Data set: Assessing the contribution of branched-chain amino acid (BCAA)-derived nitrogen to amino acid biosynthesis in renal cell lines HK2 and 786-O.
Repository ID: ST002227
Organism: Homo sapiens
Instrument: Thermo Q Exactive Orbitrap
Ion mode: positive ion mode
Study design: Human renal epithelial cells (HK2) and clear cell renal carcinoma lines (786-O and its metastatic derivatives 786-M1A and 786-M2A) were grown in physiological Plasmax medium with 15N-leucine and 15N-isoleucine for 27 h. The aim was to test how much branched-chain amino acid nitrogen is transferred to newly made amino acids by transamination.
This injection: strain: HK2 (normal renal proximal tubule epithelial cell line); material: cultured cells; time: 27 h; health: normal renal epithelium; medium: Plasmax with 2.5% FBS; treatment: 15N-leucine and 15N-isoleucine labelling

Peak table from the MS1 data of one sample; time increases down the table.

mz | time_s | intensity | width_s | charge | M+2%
430.860 | 736 | 3.1e5 | 32 | - | -
275.933 | 736 | 2.6e5 | 33 | - | -
203.006 | 736 | 2.4e5 | 47 | - | -
144.047 | 736 | 2.2e5 | 29 | - | -
338.900 | 736 | 1.9e5 | 43 | - | -
129.127 | 736 | 1.1e5 | 121 | - | -
357.932 | 736 | 1.0e5 | 23 | - | -
218.983 | 737 | 9.8e5 | 55 | - | -
336.893 | 737 | 3.6e5 | 28 | - | -
452.842 | 737 | 1.5e5 | 60 | - | -
414.882 | 737 | 1.0e5 | 27 | - | -
447.066 | 738 | 1.2e6 | 11 | 1 | -
260.010 | 738 | 4.6e5 | 55 | - | -
416.859 | 738 | 4.2e5 | 22 | - | -
240.924 | 738 | 3.6e5 | 45 | - | -
324.058 | 738 | 3.6e5 | 10 | - | -
373.910 | 738 | 2.9e5 | 32 | - | -
190.957 | 738 | 2.3e5 | 16 | - | -
114.055 | 738 | 1.2e5 | 98 | - | -
97.039 | 738 | 1.2e5 | 83 | - | -
98.984 | 740 | 1.1e6 | 119 | - | -
103.955 | 740 | 1.0e6 | 35 | - | -
460.823 | 740 | 5.3e5 | 35 | - | -
144.976 | 740 | 2.0e5 | 19 | - | -
236.994 | 740 | 1.9e5 | 54 | - | -
482.804 | 740 | 1.7e5 | 39 | - | -
430.038 | 740 | 9.9e4 | 25 | - | -
293.944 | 740 | 9.4e4 | 30 | - | -
188.957 | 741 | 2.1e5 | 16 | - | -
187.998 | 741 | 1.9e5 | 38 | - | -
436.877 | 742 | 1.2e5 | 42 | - | -
147.977 | 742 | 1.2e5 | 37 | - | -
220.177 | 742 | 1.0e5 | 124 | - | -
142.948 | 743 | 1.2e6 | 60 | - | -
105.953 | 743 | 4.6e5 | 37 | - | -
232.190 | 743 | 3.8e5 | 111 | - | -
145.979 | 743 | 2.8e5 | 33 | - | -
172.096 | 743 | 2.8e5 | 127 | - | -
121.966 | 743 | 2.3e5 | 38 | - | -
190.049 | 743 | 1.9e5 | 111 | - | -
